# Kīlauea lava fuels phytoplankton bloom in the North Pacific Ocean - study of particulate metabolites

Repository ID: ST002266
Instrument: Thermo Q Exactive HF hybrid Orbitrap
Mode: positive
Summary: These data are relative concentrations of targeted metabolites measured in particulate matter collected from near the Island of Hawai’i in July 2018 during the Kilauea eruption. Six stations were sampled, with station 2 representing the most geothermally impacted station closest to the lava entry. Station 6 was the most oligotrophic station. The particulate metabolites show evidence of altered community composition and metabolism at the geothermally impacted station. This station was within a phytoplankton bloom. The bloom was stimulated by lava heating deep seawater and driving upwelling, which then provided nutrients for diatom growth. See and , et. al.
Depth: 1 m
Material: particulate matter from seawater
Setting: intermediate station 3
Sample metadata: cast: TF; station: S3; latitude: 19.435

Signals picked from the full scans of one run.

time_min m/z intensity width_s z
7.98 358.1750 2.8e5 3 1
7.98 236.0857 1.7e5 3 -
7.98 312.1695 1.1e5 3 -
7.98 237.0919 5.6e4 3 -
7.98 102.0431 4.8e4 11 -
7.98 243.1592 3.8e4 2 -
7.99 401.2173 4.0e4 1 -
8.00 156.9907 1.9e5 3 -
8.00 231.1592 1.0e5 3 -
8.00 196.5966 4.3e4 2 -
8.00 176.0833 3.8e4 2 -
8.00 351.1594 7.4e4 2 -
8.02 111.5219 4.5e4 1 -
8.03 311.1364 1.1e5 4 -
8.04 156.9907 1.8e5 2 -
8.04 111.5219 4.7e4 3 -
8.05 197.0202 5.5e4 7 -
8.06 122.5563 4.5e4 15 -
8.06 144.9938 3.9e4 15 -
8.06 139.0285 3.5e4 10 -
8.07 344.2070 5.9e4 3 -
8.07 193.1022 8.0e4 3 -
8.08 389.1918 4.3e4 3 -
8.09 111.0206 5.1e5 10 -
8.09 156.9907 1.8e5 3 -
8.11 430.2836 1.4e5 4 -
8.11 331.1907 6.0e4 3 -
8.11 200.9913 5.7e4 12 -
8.11 179.1068 3.5e4 41 -
8.11 249.1851 3.7e4 5 -
8.11 198.0173 3.7e4 5 -
8.12 111.5220 4.4e4 4 -
8.12 432.2806 4.6e4 4 -
8.12 267.1956 4.4e4 4 -
8.13 194.0595 4.4e4 88 -
8.14 188.5635 2.0e5 4 -
8.15 182.1361 7.6e5 47 -
8.15 111.0206 4.3e5 1 -
8.15 156.9907 1.7e5 3 -
8.16 295.2270 1.3e5 5 -
8.16 102.0275 8.9e4 24 -
8.16 102.0426 5.7e4 34 -
8.17 102.0917 7.6e4 3 -
8.17 115.5575 3.7e4 54 -
8.17 169.0089 7.7e4 158 -
8.18 181.0903 1.1e5 19 -
8.18 199.1693 6.3e4 3 -
8.18 184.1329 4.4e4 21 -
8.19 181.1587 4.1e4 3 -
8.20 156.9907 1.8e5 2 -
8.20 353.2300 3.9e4 4 -
8.20 331.2481 1.5e5 4 1
8.21 313.2375 8.4e4 4 -
8.21 226.1995 4.1e4 17 -
8.22 283.1418 4.4e4 20 -
8.23 156.9907 1.9e5 2 -
8.24 188.5635 2.1e5 10 -
8.24 102.0918 7.3e4 9 -
8.24 197.0202 6.0e4 10 -
8.24 325.1257 3.7e4 11 -
8.24 340.0902 3.7e4 16 -
8.24 293.2114 8.8e4 3 -
8.24 111.5222 5.0e4 11 -
8.25 103.0344 4.0e4 28 -
8.26 156.9907 2.0e5 4 -
8.26 222.5921 6.1e4 9 -
8.26 183.1358 5.6e4 23 -
8.26 336.8689 3.6e4 15 -
8.28 181.9883 3.7e4 72 -
8.28 123.5475 3.5e4 31 -
8.28 168.0099 8.2e4 357 -
8.29 197.0203 5.8e4 15 -
8.29 260.5551 4.2e4 3 -
8.30 200.9913 5.4e4 9 -
8.30 111.0206 5.0e5 12 -
8.30 141.9835 4.7e4 23 -
8.30 327.1803 4.6e4 3 -
8.31 225.1962 2.8e5 20 -
8.31 125.0381 1.9e5 66 -
8.31 144.9938 3.7e4 10 -
8.31 125.0455 3.5e4 30 -
8.32 156.9907 2.0e5 3 -
8.32 116.0530 1.3e5 23 -
8.32 111.5223 5.4e4 6 -
8.34 223.1626 2.1e5 26 -
8.34 111.5381 5.1e4 20 -
8.35 188.5634 1.6e5 2 2
8.35 183.9886 5.8e4 6 -
8.35 183.1396 1.2e5 23 -
8.35 102.0271 6.9e4 5 -
8.35 99.0140 4.0e4 3 -
8.36 122.5563 4.4e4 8 -
8.36 139.0285 3.5e4 10 -
8.37 172.1152 3.9e4 25 -
8.38 285.1375 8.2e4 20 -
8.38 311.1855 5.5e4 3 -
8.38 260.2586 3.9e4 6 -
8.38 102.0434 3.6e4 2 -
8.39 222.5933 6.0e4 9 -
8.40 268.1545 4.6e4 12 -
8.40 111.0206 4.7e5 9 -
8.40 141.9834 4.0e4 5 -
8.41 156.9907 1.8e5 4 -
8.42 102.0275 9.7e4 3 -
8.42 122.5385 4.4e4 12 -
8.42 144.9707 4.2e4 6 -
8.42 101.7687 3.7e4 10 -
8.42 139.0071 3.5e4 2 -
8.44 200.9912 4.9e4 10 -
8.44 293.2112 7.4e4 2 -
8.44 450.2701 7.0e4 3 -
8.44 415.2329 6.6e4 3 -
8.45 122.5575 4.5e4 7 -
8.45 228.1960 4.4e5 8 -
8.45 275.2007 3.7e4 2 -
8.46 250.1779 3.8e4 7 -
8.47 111.0206 4.6e5 8 -
8.47 141.9832 4.1e4 11 -
8.48 156.9907 1.8e5 5 -
8.48 313.2375 4.2e4 3 -
8.48 331.2482 6.4e4 3 -
8.48 229.1994 6.0e4 7 -
8.49 181.0717 3.9e4 12 -
8.50 265.1800 6.9e4 3 -
8.50 171.0996 3.8e4 16 -
8.50 363.1934 5.2e4 3 -
8.51 208.5752 6.6e5 16 2
8.51 319.0538 2.5e5 17 -
8.51 167.5485 1.1e5 16 -
8.51 148.1121 9.8e4 15 -
8.51 216.0938 8.6e4 7 -
8.51 172.1526 5.4e4 23 -
8.51 182.0271 3.6e4 27 -
8.51 156.9907 1.8e5 4 -
8.51 189.0597 1.1e5 14 -
8.51 279.1593 9.8e4 17 -
8.51 102.0918 9.6e4 21 -
8.51 197.0201 5.0e4 2 -
8.51 111.5217 4.8e4 7 -
8.51 199.0537 4.2e4 19 -
8.51 176.5538 4.1e4 17 -
8.51 228.2324 4.0e4 16 -
8.51 209.1537 3.7e4 15 -
8.52 102.0274 8.3e4 4 -
8.52 274.0898 8.1e4 7 -
8.52 196.5498 6.4e4 13 -
8.52 122.5386 4.4e4 8 -
8.52 144.9708 3.9e4 3 -
8.52 139.0069 3.6e4 3 -
8.52 101.7687 3.9e4 8 -
8.53 102.3009 3.9e4 5 -
8.53 185.1149 3.7e4 17 -
8.53 214.9007 3.7e4 5 -
8.53 213.2833 3.5e4 5 -
8.53 316.2485 6.0e4 3 -
8.53 111.5221 5.4e4 7 -
8.54 199.9880 8.4e5 37 -
8.54 187.1265 4.7e4 8 -
8.54 172.1697 4.5e4 4 -
8.55 95.0497 3.0e5 21 -
8.55 266.8844 5.9e4 180 -
8.56 269.2113 1.2e5 7 -
8.57 156.9907 1.9e5 6 -
8.57 141.9835 4.7e4 7 -
8.57 276.0150 8.8e4 5 -
8.57 268.8814 5.5e4 226 -
8.57 150.9959 4.0e4 181 -
8.58 235.1330 5.2e4 4 -
8.58 258.2066 8.5e4 3 -
8.58 240.1960 8.3e4 3 -
8.58 101.0795 3.6e4 19 -
8.59 109.0421 8.7e4 169 -
8.59 328.1645 6.2e4 3 -
8.60 328.2121 4.6e4 2 -
8.60 293.1748 6.5e4 3 -
8.60 114.0175 3.7e4 4 -
8.61 216.0964 1.1e5 8 -
8.61 222.5926 6.4e4 10 -
8.61 372.1906 3.8e4 2 -
8.62 333.1673 1.2e5 3 1
8.62 237.1122 1.1e5 3 -
8.62 255.1228 1.0e5 3 -
8.62 271.0029 5.7e4 8 -
8.63 356.2433 1.3e5 3 -
8.63 317.1961 1.3e5 3 -
8.63 216.0965 1.1e5 9 -
8.63 334.2226 5.3e4 3 -
8.63 95.0497 2.7e5 28 -
8.63 245.1749 1.1e5 2 -
8.63 153.9934 1.1e5 453 -
8.63 209.1174 9.5e4 3 -
8.63 365.1750 8.4e4 3 -
8.63 109.5244 5.9e4 10 -
8.63 203.6044 5.8e4 3 -
8.63 183.0911 4.6e4 2 -
8.63 339.1780 4.4e4 2 -
8.64 104.5324 6.0e4 20 -
8.64 197.0201 5.2e4 6 -
8.64 111.5219 4.2e4 7 -
8.64 111.0206 4.6e5 5 -
8.64 146.5187 4.1e4 16 -
8.65 183.9886 6.4e4 52 -
8.65 208.1333 5.1e4 59 -
8.66 141.9833 4.5e4 5 -
8.67 156.9907 1.7e5 2 -
8.67 331.2480 1.6e5 3 1
8.67 295.2269 9.7e4 3 -
8.67 353.2300 9.1e4 3 -
8.67 313.2374 6.6e4 3 -
8.67 675.2667 4.4e4 4 -
8.67 190.5407 3.9e4 3 -
8.67 139.0291 3.6e4 14 -
8.68 102.0409 9.5e4 42 -
8.68 122.5561 4.5e4 19 -
8.68 144.9939 4.2e4 9 -
8.68 357.1686 3.8e4 2 -
8.68 269.1749 3.7e4 4 -
8.69 122.5378 3.9e4 5 -
8.69 123.5475 3.6e4 11 -
8.69 111.0206 4.6e5 12 -
8.69 222.5931 6.3e4 7 -
8.70 156.9907 2.1e5 3 -
8.70 201.5887 4.8e4 2 -
8.71 343.2957 1.3e5 4 1
8.71 295.1905 1.4e5 3 1
8.71 197.0202 5.7e4 7 -
8.72 102.0917 7.1e4 4 -
8.72 141.9834 3.9e4 5 -
8.73 102.0275 9.1e4 11 -
8.73 274.9932 7.3e4 109 -
8.73 277.1801 7.3e4 4 -
8.73 111.5219 4.4e4 4 -
8.73 132.0353 3.9e4 11 -
8.74 156.9907 1.8e5 2 -
8.75 115.5575 3.7e4 19 -
8.75 99.0141 4.2e4 11 -
8.76 141.9831 3.6e4 4 -
8.76 387.1804 2.4e5 3 1
8.76 404.2070 1.6e5 3 1
8.76 432.2384 9.7e4 3 1
8.78 197.0201 5.3e4 3 -
8.79 141.9833 4.5e4 4 -
8.79 167.5485 7.1e4 14 -
8.79 102.0917 7.0e4 6 -
8.79 131.0351 3.6e4 45 -
8.80 209.0768 8.1e4 17 -
8.80 101.7687 4.0e4 9 -
8.80 102.3008 3.6e4 7 -
8.81 167.0703 5.7e4 9 -
8.81 269.2112 4.8e4 4 -
8.81 113.0171 4.1e4 38 -
8.81 176.5538 3.6e4 1 -
8.82 188.5634 2.0e5 2 -
8.82 213.1850 4.6e4 3 -
8.83 122.5385 4.6e4 9 -
8.83 139.0073 3.7e4 3 -
8.84 154.0050 5.8e4 106 -
8.84 99.0141 3.6e4 5 -
8.85 144.9708 4.4e4 3 -
8.86 195.1017 1.2e5 18 -
8.87 141.9835 4.3e4 5 -
8.89 111.0920 4.7e4 2 -
8.90 230.2480 8.0e4 4 -
8.90 102.0917 7.3e4 5 -
8.90 295.1906 6.9e5 3 1
8.90 277.1800 5.8e5 3 1
8.90 358.2591 9.8e4 3 1
8.90 335.1831 8.7e4 2 -
8.90 313.2011 7.6e4 2 -
8.90 249.1851 7.0e4 3 -
8.90 143.5622 3.7e4 11 -
8.90 330.2277 3.6e4 1 -
8.90 99.0140 3.6e4 7 -
8.91 217.1044 3.9e4 3 -
8.91 167.0702 3.6e4 2 -
8.91 267.1593 6.5e4 3 -
8.91 222.5934 5.9e4 5 -
8.91 137.0598 4.8e4 4 -
8.92 102.0274 7.5e4 2 -
8.92 299.2007 3.8e4 5 -
8.93 141.9829 4.0e4 8 -
8.94 188.5635 1.6e5 6 -
8.94 167.0702 4.0e4 4 -
8.95 244.2273 6.5e4 4 -
8.95 307.2268 4.8e4 3 -
8.95 144.9945 4.1e4 6 -
8.95 309.1697 3.8e4 3 -
8.96 267.1956 5.5e4 5 -
8.96 315.1900 3.3e5 3 1
8.96 102.3009 3.8e4 6 -
8.96 101.7687 3.8e4 2 -
8.97 311.1854 1.0e5 3 -
8.98 135.0966 7.9e5 3 1
8.98 193.1021 2.7e5 3 1
8.98 359.2430 1.8e5 3 1
8.98 136.1000 6.9e4 3 -
8.98 164.1009 5.0e4 3 -
8.98 194.1063 4.6e4 3 -
8.98 251.1279 3.5e4 9 -
8.99 192.0958 7.9e5 3 1
8.99 313.1788 2.1e5 3 -
8.99 231.1381 1.3e5 3 1
8.99 249.1486 1.1e5 3 -
8.99 102.0917 6.3e4 4 -
8.99 213.1275 3.9e4 3 -
8.99 156.9907 1.7e5 4 -
8.99 134.0904 1.5e5 3 -
8.99 111.5222 4.0e4 7 -
8.99 191.0895 3.8e4 3 -
9.00 307.0966 7.3e4 3 -
9.00 197.0202 6.0e4 14 -
9.00 355.1752 4.2e4 5 -
9.01 156.9906 1.7e5 2 -
9.02 122.5366 4.8e4 38 -
9.02 111.5211 4.7e4 4 -
9.02 457.1495 7.1e4 3 -
9.02 269.2113 3.6e4 3 -
9.03 102.0916 5.9e4 2 -
9.04 141.9835 4.3e4 7 -
9.05 140.0213 4.8e5 445 -
9.05 224.0118 1.5e5 409 -
9.05 113.0359 1.0e5 39 -
9.05 222.5918 8.7e4 4 -
9.05 99.0139 3.8e4 2 -
9.05 182.0404 3.8e4 11 -
9.05 200.9912 5.7e4 6 -
9.05 167.5482 5.0e4 2 -
9.06 185.0235 2.4e5 482 -
9.06 273.1050 9.0e4 2 -
9.06 275.4505 8.4e4 4 -
9.06 111.5381 7.5e4 8 -
9.06 256.2633 7.4e4 4 -
9.06 114.0174 4.0e4 9 -
9.06 111.5412 4.1e5 203 -
9.06 157.0285 2.4e5 312 -
9.06 143.5622 5.8e4 3 -
9.06 274.0348 4.8e4 4 -
9.06 210.0354 4.1e4 8 -
9.06 274.5110 3.6e4 4 -
9.07 318.2811 8.4e4 4 -
9.07 221.0767 8.4e4 8 -
9.07 337.8569 4.5e4 19 -
9.07 224.9885 4.3e4 67 -
9.07 296.2560 4.2e4 4 -
9.07 156.9907 1.8e5 3 -
9.07 277.2825 3.5e4 3 -
9.08 168.9607 7.6e4 788 -
9.08 112.0375 4.8e4 12 -
9.08 188.5634 1.7e5 4 -
9.08 186.2217 9.4e4 5 -
9.08 102.0274 8.8e4 4 -
9.08 222.5931 8.4e4 3 -
9.08 141.9833 5.2e4 5 -
9.08 122.5385 4.7e4 3 -
9.08 144.9709 4.4e4 3 -
9.08 139.0074 3.9e4 1 -
9.09 102.0917 8.5e4 3 -
9.09 299.2005 4.7e4 3 -
9.09 99.9878 3.5e4 10 -
9.10 150.9959 3.9e4 106 -
9.10 99.0140 3.6e4 5 -
9.12 209.0768 8.3e4 24 -
9.12 197.0202 6.4e4 12 -
9.12 141.9835 5.0e4 7 -
9.12 382.0567 3.7e4 2 -
9.13 272.2221 1.8e5 3 1
9.13 209.1901 5.0e4 3 -
9.13 393.2860 3.5e4 1 -
9.13 254.2115 1.3e5 3 -
9.13 309.1697 5.4e4 3 -
9.14 104.0307 6.1e5 492 -
9.15 156.9907 1.5e5 2 -
9.15 132.0353 4.1e4 25 -
9.16 199.9880 7.9e5 146 1
9.16 141.0139 9.0e4 340 -
9.16 103.5323 6.2e4 3 -
9.16 227.2006 4.5e4 5 -
9.16 111.0236 3.7e4 12 -
9.17 167.5484 7.0e4 26 -
9.17 106.0292 7.0e4 43 -
9.18 188.5634 1.7e5 6 -
9.18 146.0386 9.8e4 413 -
9.18 214.9863 6.4e4 124 -
9.18 101.7687 4.2e4 4 -
9.19 156.9907 1.7e5 2 -
9.19 279.1955 7.8e4 3 -
9.19 102.3008 3.8e4 2 -
9.20 188.5634 1.9e5 10 -
9.20 297.2061 1.6e5 3 1
9.21 318.3004 4.4e5 4 1
9.21 331.1904 4.3e4 3 -
9.21 99.0141 3.8e4 4 -
9.21 341.1960 4.5e4 3 -
9.22 111.0206 4.8e5 8 -
9.22 151.0052 4.6e4 2 -
9.22 156.9906 1.8e5 3 -
9.22 111.5221 5.3e4 3 -
9.22 228.6122 4.5e4 3 -
9.22 249.1850 4.1e4 5 -
9.23 295.1905 5.0e5 3 1
